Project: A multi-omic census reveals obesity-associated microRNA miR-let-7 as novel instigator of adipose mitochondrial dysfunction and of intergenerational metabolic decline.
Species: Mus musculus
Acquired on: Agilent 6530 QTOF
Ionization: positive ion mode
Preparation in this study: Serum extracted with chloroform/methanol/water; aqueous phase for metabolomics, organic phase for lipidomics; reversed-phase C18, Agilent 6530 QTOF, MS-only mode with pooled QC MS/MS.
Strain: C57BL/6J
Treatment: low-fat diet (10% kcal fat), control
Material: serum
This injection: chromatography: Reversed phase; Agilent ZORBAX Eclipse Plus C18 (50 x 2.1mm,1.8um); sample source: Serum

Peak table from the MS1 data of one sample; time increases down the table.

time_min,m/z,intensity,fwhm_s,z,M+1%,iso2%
3.16,180.990,1.0e3,23,-,-,-
3.17,160.074,8.5e2,2,-,-,-
3.17,149.987,8.5e2,26,-,-,-
3.17,184.983,8.9e2,6,-,-,-
3.17,109.945,7.3e2,2,-,-,-
3.18,959.959,1.0e3,1,-,-,-
3.18,122.964,1.7e3,13,-,-,-
3.19,152.021,8.3e2,3,-,-,-
3.19,90.976,8.2e2,3,-,-,-
3.20,60.045,2.3e3,35,-,-,-
3.20,959.968,1.1e3,6,-,-,-
3.21,176.128,1.4e3,3,-,-,-
3.21,146.073,1.2e3,10,-,-,-
3.21,234.028,8.8e2,2,-,-,-
3.21,130.966,8.7e2,8,-,-,-
3.21,89.008,7.5e2,2,-,-,-
3.22,159.003,1.4e3,8,-,-,-
3.22,151.035,1.1e3,22,-,-,-
3.22,159.971,9.8e2,6,-,-,-
3.22,256.010,8.1e2,3,-,-,-
3.23,143.958,9.1e2,4,-,-,-
3.24,139.964,1.3e3,19,-,-,-
3.25,128.069,7.5e2,7,-,-,-
3.27,223.991,1.4e3,10,-,-,-
3.27,203.053,7.8e2,6,-,-,-
3.28,110.011,1.7e3,8,-,-,-
3.28,136.051,2.4e3,24,-,-,-
3.29,183.987,1.1e3,6,-,-,-
3.29,269.111,9.6e2,3,-,-,-
3.29,130.965,8.1e2,10,-,-,-
3.30,207.986,1.2e3,6,-,-,-
3.30,130.044,9.1e2,4,-,-,-
3.30,69.034,2.6e3,3,-,-,-
3.30,142.056,8.0e2,2,-,-,-
3.31,655.168,1.7e3,3,-,-,-
3.31,126.055,1.3e3,5,-,-,-
3.31,116.069,8.8e2,7,-,-,-
3.31,72.081,7.0e2,4,-,-,-
3.32,166.048,3.0e3,3,-,-,-
3.32,145.056,1.5e3,3,-,-,-
